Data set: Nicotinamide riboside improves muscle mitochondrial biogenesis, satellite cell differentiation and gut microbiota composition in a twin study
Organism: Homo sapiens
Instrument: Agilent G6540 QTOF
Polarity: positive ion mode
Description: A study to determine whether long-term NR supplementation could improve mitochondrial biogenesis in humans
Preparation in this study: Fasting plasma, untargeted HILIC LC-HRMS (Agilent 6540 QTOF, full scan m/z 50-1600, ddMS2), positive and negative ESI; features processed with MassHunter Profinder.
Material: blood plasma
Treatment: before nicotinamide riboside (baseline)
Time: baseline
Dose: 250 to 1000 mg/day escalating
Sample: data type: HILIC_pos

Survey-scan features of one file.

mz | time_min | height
350.291 | 0.09 | 3.8e2
224.130 | 0.11 | 5.8e2
237.234 | 0.11 | 5.7e2
126.109 | 0.11 | 4.1e2
421.353 | 0.12 | 4.2e2
200.165 | 0.13 | 7.5e2
290.286 | 0.13 | 5.6e2
340.261 | 0.13 | 4.4e2
209.165 | 0.14 | 7.6e2
337.326 | 0.14 | 7.2e2
260.160 | 0.14 | 6.0e2
280.239 | 0.14 | 3.9e2
169.092 | 0.14 | 3.7e2
256.175 | 0.15 | 7.0e2
382.378 | 0.15 | 6.5e2
194.153 | 0.15 | 4.9e2
210.161 | 0.16 | 6.8e2
244.263 | 0.16 | 4.3e2
352.321 | 0.18 | 5.8e2
277.196 | 0.18 | 5.6e2
128.109 | 0.18 | 4.7e2
258.208 | 0.18 | 4.3e2
385.354 | 0.20 | 5.3e2
498.401 | 0.20 | 4.8e2
282.278 | 0.21 | 1.2e3
209.161 | 0.21 | 7.3e2
282.282 | 0.22 | 9.9e2
237.234 | 0.22 | 7.9e2
288.226 | 0.22 | 5.1e2
156.113 | 0.22 | 4.9e2
213.143 | 0.23 | 8.5e2
174.127 | 0.23 | 5.3e2
472.374 | 0.23 | 5.3e2
300.290 | 0.23 | 4.0e2
147.055 | 0.24 | 4.9e2
152.070 | 0.24 | 4.2e2
508.546 | 0.24 | 3.9e2
123.055 | 0.24 | 3.8e2
462.318 | 0.25 | 6.2e2
440.379 | 0.25 | 5.4e2
484.405 | 0.25 | 5.4e2
378.323 | 0.26 | 1.1e3
145.076 | 0.26 | 6.3e2
228.231 | 0.26 | 5.5e2
572.461 | 0.26 | 3.9e2
74.096 | 0.26 | 3.8e2
89.060 | 0.27 | 6.1e2
202.180 | 0.27 | 4.3e2
237.232 | 0.28 | 9.4e2
133.076 | 0.28 | 6.4e2
198.157 | 0.28 | 5.6e2
90.935 | 0.29 | 1.1e3
181.169 | 0.29 | 7.3e2
251.182 | 0.29 | 6.6e2
372.275 | 0.29 | 5.8e2
142.122 | 0.29 | 5.0e2
126.111 | 0.29 | 5.0e2
528.432 | 0.29 | 4.8e2
288.253 | 0.29 | 4.4e2
240.169 | 0.29 | 4.3e2
268.226 | 0.29 | 4.2e2
110.059 | 0.29 | 3.9e2
272.256 | 0.29 | 3.8e2
309.298 | 0.30 | 8.4e2
216.195 | 0.30 | 7.7e2
111.092 | 0.30 | 6.4e2
182.985 | 0.30 | 5.6e2
210.158 | 0.30 | 5.6e2
170.128 | 0.30 | 4.1e2
335.272 | 0.30 | 4.1e2
337.140 | 0.31 | 7.7e2
243.208 | 0.31 | 6.9e2
256.263 | 0.31 | 5.7e2
432.281 | 0.31 | 4.8e2
167.153 | 0.31 | 4.8e2
256.227 | 0.31 | 4.4e2
422.352 | 0.31 | 4.1e2
419.315 | 0.31 | 4.1e2
235.132 | 0.31 | 3.8e2
239.082 | 0.32 | 9.3e2
211.171 | 0.32 | 5.8e2
156.138 | 0.32 | 4.5e2
136.053 | 0.32 | 4.5e2
211.143 | 0.32 | 4.5e2
283.176 | 0.32 | 4.4e2
746.563 | 0.32 | 4.1e2
178.120 | 0.32 | 3.8e2
141.102 | 0.34 | 6.9e2
498.399 | 0.34 | 3.8e2
213.146 | 0.35 | 7.6e2
111.056 | 0.35 | 6.4e2
365.345 | 0.35 | 6.0e2
251.157 | 0.36 | 8.3e2
272.230 | 0.36 | 5.9e2
422.345 | 0.36 | 4.8e2
199.180 | 0.36 | 4.6e2
498.405 | 0.36 | 4.5e2
364.143 | 0.36 | 4.0e2
137.071 | 0.37 | 5.9e2
147.983 | 0.37 | 5.3e2
208.134 | 0.37 | 4.6e2
388.253 | 0.37 | 3.8e2
223.988 | 0.38 | 6.1e2
169.088 | 0.38 | 4.7e2
209.164 | 0.39 | 6.4e2
454.374 | 0.39 | 5.2e2
256.175 | 0.40 | 4.4e2
239.149 | 0.41 | 1.1e3
529.426 | 0.43 | 2.3e3
501.396 | 0.43 | 2.0e3
409.371 | 0.45 | 1.7e3
123.116 | 0.46 | 2.2e3
623.227 | 0.46 | 2.1e3
476.299 | 0.46 | 1.9e3
421.364 | 0.46 | 1.9e3
607.462 | 0.47 | 2.2e3
600.317 | 0.47 | 1.6e3
396.348 | 0.47 | 1.6e3
487.335 | 0.47 | 1.0e3
489.356 | 0.48 | 2.0e3
239.164 | 0.48 | 2.0e3
511.402 | 0.48 | 1.9e3
466.364 | 0.48 | 1.5e3
658.509 | 0.48 | 1.3e3
702.534 | 0.48 | 1.2e3
303.233 | 0.49 | 1.9e3
752.373 | 0.50 | 2.2e3
311.223 | 0.50 | 1.8e3
810.409 | 0.50 | 1.2e3
882.434 | 0.51 | 1.8e3
186.149 | 0.51 | 7.4e2
708.344 | 0.52 | 1.9e3
1012.498 | 0.52 | 1.7e3
391.285 | 0.52 | 1.5e3
940.474 | 0.52 | 1.4e3
494.260 | 0.52 | 1.3e3
710.359 | 0.52 | 1.2e3
696.343 | 0.52 | 9.6e2
213.143 | 0.52 | 8.6e2
284.330 | 0.53 | 2.0e3
884.448 | 0.53 | 2.0e3
768.399 | 0.53 | 1.8e3
530.282 | 0.53 | 1.7e3
285.124 | 0.53 | 1.6e3
153.129 | 0.53 | 1.5e3
896.446 | 0.53 | 1.5e3
527.434 | 0.53 | 1.5e3
148.112 | 0.53 | 1.5e3
968.471 | 0.53 | 1.4e3
1070.537 | 0.53 | 1.4e3
596.325 | 0.53 | 1.4e3
733.367 | 0.53 | 1.1e3
838.409 | 0.53 | 1.1e3
284.120 | 0.53 | 1.0e3
170.117 | 0.53 | 1.0e3
898.461 | 0.54 | 2.2e3
318.133 | 0.54 | 2.1e3
796.397 | 0.54 | 2.0e3
603.299 | 0.54 | 1.9e3
840.421 | 0.54 | 1.8e3
970.483 | 0.54 | 1.7e3
559.272 | 0.54 | 1.6e3
754.385 | 0.54 | 1.6e3
243.288 | 0.54 | 1.4e3
1026.511 | 0.54 | 1.2e3
373.272 | 0.54 | 1.2e3
150.127 | 0.54 | 1.2e3
1200.597 | 0.54 | 1.2e3
381.337 | 0.54 | 1.1e3
199.130 | 0.54 | 9.9e2
243.207 | 0.54 | 9.2e2
825.413 | 0.54 | 7.9e2
710.205 | 0.54 | 6.6e2
1028.523 | 0.55 | 2.0e3
926.459 | 0.55 | 1.8e3
439.380 | 0.55 | 1.8e3
712.344 | 0.55 | 1.6e3
1014.508 | 0.55 | 1.5e3
678.332 | 0.55 | 1.4e3
599.250 | 0.55 | 1.3e3
447.311 | 0.55 | 1.2e3
128.107 | 0.55 | 1.2e3
178.086 | 0.55 | 1.2e3
143.117 | 0.55 | 1.1e3
240.194 | 0.55 | 1.1e3
1186.582 | 0.55 | 9.2e2
157.133 | 0.55 | 8.1e2
824.404 | 0.55 | 8.1e2
954.464 | 0.55 | 8.1e2
336.320 | 0.56 | 2.1e3
1158.587 | 0.56 | 1.8e3
212.145 | 0.56 | 1.7e3
1056.521 | 0.56 | 1.4e3
856.448 | 0.56 | 1.4e3
239.082 | 0.56 | 1.1e3
1013.500 | 0.56 | 1.1e3
854.430 | 0.56 | 1.0e3
1142.560 | 0.56 | 1.0e3
1100.545 | 0.56 | 9.8e2
956.477 | 0.56 | 8.9e2
870.442 | 0.56 | 8.4e2
784.395 | 0.56 | 8.2e2
1156.571 | 0.56 | 8.0e2
984.491 | 0.56 | 7.4e2
237.233 | 0.56 | 6.6e2
986.512 | 0.57 | 1.6e3
500.271 | 0.57 | 1.2e3
571.459 | 0.57 | 1.1e3
1288.650 | 0.57 | 9.8e2
372.347 | 0.57 | 9.0e2
356.192 | 0.57 | 9.0e2
1230.607 | 0.57 | 8.0e2
351.329 | 0.57 | 7.8e2
738.364 | 0.57 | 6.7e2
914.461 | 0.57 | 5.5e2
293.188 | 0.58 | 1.8e3
285.298 | 0.58 | 1.0e3
180.102 | 0.58 | 8.5e2
928.471 | 0.58 | 8.3e2
972.486 | 0.58 | 6.7e2
262.254 | 0.58 | 6.5e2
1274.635 | 0.58 | 6.3e2
478.197 | 0.59 | 1.7e3
364.341 | 0.59 | 1.6e3
532.295 | 0.59 | 1.5e3
97.065 | 0.59 | 1.4e3
869.436 | 0.59 | 1.0e3
1116.573 | 0.59 | 9.5e2
868.427 | 0.59 | 8.9e2
1418.712 | 0.59 | 8.1e2
364.142 | 0.59 | 7.3e2
688.519 | 0.59 | 6.3e2
162.128 | 0.60 | 1.6e3
615.243 | 0.60 | 1.5e3
158.118 | 0.60 | 1.2e3
451.426 | 0.60 | 1.2e3
934.476 | 0.60 | 9.6e2
234.222 | 0.60 | 8.2e2
218.079 | 0.60 | 8.1e2
159.157 | 0.60 | 5.8e2
347.313 | 0.60 | 5.6e2
140.107 | 0.61 | 1.7e3
194.118 | 0.61 | 1.5e3
125.071 | 0.61 | 1.4e3
331.128 | 0.61 | 1.1e3
316.321 | 0.61 | 9.3e2
266.223 | 0.61 | 8.1e2
165.109 | 0.61 | 5.0e2
182.190 | 0.62 | 2.1e3
315.134 | 0.62 | 1.1e3
631.238 | 0.62 | 1.1e3
285.126 | 0.62 | 1.1e3
434.208 | 0.62 | 1.1e3
168.124 | 0.62 | 9.8e2
391.342 | 0.62 | 8.9e2
385.348 | 0.62 | 8.8e2
176.143 | 0.62 | 8.3e2
110.060 | 0.62 | 7.9e2
195.185 | 0.62 | 6.6e2
905.451 | 0.62 | 6.3e2
185.127 | 0.62 | 4.6e2
393.320 | 0.62 | 4.4e2
105.954 | 0.63 | 1.6e3
647.236 | 0.63 | 1.4e3
200.165 | 0.63 | 1.3e3
129.103 | 0.63 | 1.0e3
203.065 | 0.63 | 7.5e2
1065.035 | 0.63 | 5.3e2
707.491 | 0.64 | 2.0e3
537.535 | 0.64 | 1.3e3
182.153 | 0.64 | 1.2e3
226.216 | 0.64 | 1.2e3
156.104 | 0.64 | 1.2e3
923.012 | 0.64 | 1.1e3
978.500 | 0.64 | 7.0e2
123.116 | 0.64 | 6.5e2
154.087 | 0.64 | 6.4e2
902.699 | 0.65 | 1.9e3
312.326 | 0.65 | 1.5e3
900.685 | 0.65 | 1.5e3
226.159 | 0.65 | 1.4e3
178.159 | 0.65 | 1.3e3
114.054 | 0.65 | 8.2e2
970.489 | 0.65 | 6.7e2
1129.562 | 0.65 | 5.9e2
659.512 | 0.65 | 4.7e2
164.143 | 0.66 | 7.0e2
122.053 | 0.66 | 5.2e2
1101.549 | 0.66 | 4.9e2
826.659 | 0.67 | 2.1e3
1584.172 | 0.68 | 1.4e3
740.555 | 0.69 | 1.9e3
716.556 | 0.69 | 1.9e3
166.063 | 0.69 | 1.4e3
496.338 | 0.69 | 1.1e3
1501.130 | 0.70 | 1.9e3
422.327 | 0.71 | 1.8e3
126.092 | 0.71 | 1.8e3
89.060 | 0.71 | 1.3e3
300.203 | 0.71 | 1.2e3
1486.096 | 0.71 | 9.5e2
133.086 | 0.71 | 8.9e2
690.537 | 0.71 | 6.5e2
564.359 | 0.72 | 2.3e3
396.311 | 0.72 | 2.1e3
1510.113 | 0.72 | 2.0e3
1535.127 | 0.72 | 1.6e3
196.171 | 0.72 | 8.5e2
1390.833 | 0.73 | 2.0e3
1392.847 | 0.73 | 1.9e3
820.525 | 0.73 | 1.6e3
824.566 | 0.73 | 1.5e3
722.513 | 0.73 | 1.3e3
826.596 | 0.73 | 1.3e3
239.149 | 0.73 | 1.3e3
1482.090 | 0.73 | 1.2e3
299.138 | 0.73 | 9.7e2
738.542 | 0.73 | 7.9e2
1484.101 | 0.73 | 7.4e2
235.180 | 0.73 | 4.4e2
172.133 | 0.74 | 2.0e3
802.595 | 0.74 | 1.9e3
206.138 | 0.74 | 1.3e3
821.615 | 0.74 | 1.1e3
816.617 | 0.74 | 7.9e2
139.124 | 0.75 | 1.5e3
377.326 | 0.75 | 1.2e3
823.633 | 0.75 | 1.1e3
791.594 | 0.75 | 8.2e2
848.558 | 0.75 | 6.2e2
846.537 | 0.75 | 5.6e2
164.143 | 0.75 | 4.5e2
700.525 | 0.76 | 1.6e3
1524.110 | 0.76 | 1.3e3
170.153 | 0.76 | 1.1e3
821.527 | 0.76 | 8.6e2
1523.097 | 0.76 | 8.1e2
454.377 | 0.76 | 5.4e2
797.531 | 0.77 | 2.2e3
412.306 | 0.77 | 1.9e3
150.127 | 0.77 | 8.8e2
1498.090 | 0.77 | 6.9e2
210.162 | 0.77 | 6.4e2
645.497 | 0.77 | 4.5e2
748.544 | 0.78 | 1.8e3
664.458 | 0.78 | 1.4e3
213.099 | 0.78 | 1.2e3
923.012 | 0.78 | 1.1e3
537.535 | 0.78 | 1.1e3
243.288 | 0.78 | 1.0e3
331.268 | 0.78 | 1.0e3
139.050 | 0.78 | 9.5e2
426.321 | 0.78 | 9.5e2
312.160 | 0.78 | 7.7e2
836.549 | 0.78 | 7.5e2
109.076 | 0.78 | 7.0e2
123.054 | 0.78 | 6.1e2
844.521 | 0.78 | 5.1e2
429.341 | 0.78 | 4.5e2
665.303 | 0.78 | 4.5e2
214.105 | 0.78 | 4.0e2
380.337 | 0.79 | 2.1e3
257.223 | 0.79 | 7.8e2
441.790 | 0.79 | 4.6e2
216.137 | 0.79 | 4.0e2
332.261 | 0.80 | 1.9e3
288.290 | 0.80 | 1.8e3
515.413 | 0.80 | 1.6e3
336.320 | 0.80 | 1.4e3
364.247 | 0.80 | 1.2e3
616.250 | 0.80 | 8.1e2
710.206 | 0.80 | 7.6e2
154.159 | 0.80 | 7.4e2
363.311 | 0.80 | 7.0e2
825.558 | 0.80 | 6.0e2
122.056 | 0.80 | 5.4e2
799.599 | 0.81 | 6.7e2
283.181 | 0.81 | 4.5e2
824.643 | 0.81 | 3.9e2
244.191 | 0.82 | 2.1e3
226.159 | 0.82 | 1.5e3
266.222 | 0.82 | 9.7e2
425.366 | 0.82 | 9.3e2
127.086 | 0.82 | 7.3e2
533.442 | 0.82 | 7.0e2
453.400 | 0.82 | 6.9e2
644.493 | 0.82 | 6.9e2
175.096 | 0.82 | 6.3e2
364.139 | 0.82 | 4.7e2
131.162 | 0.82 | 4.5e2
396.356 | 0.82 | 4.0e2
350.326 | 0.83 | 2.2e3
364.341 | 0.83 | 1.8e3
128.071 | 0.83 | 1.6e3
257.175 | 0.83 | 8.9e2
391.283 | 0.83 | 6.6e2
319.129 | 0.83 | 4.7e2
633.255 | 0.84 | 2.0e3
207.077 | 0.84 | 1.2e3
136.039 | 0.84 | 1.1e3
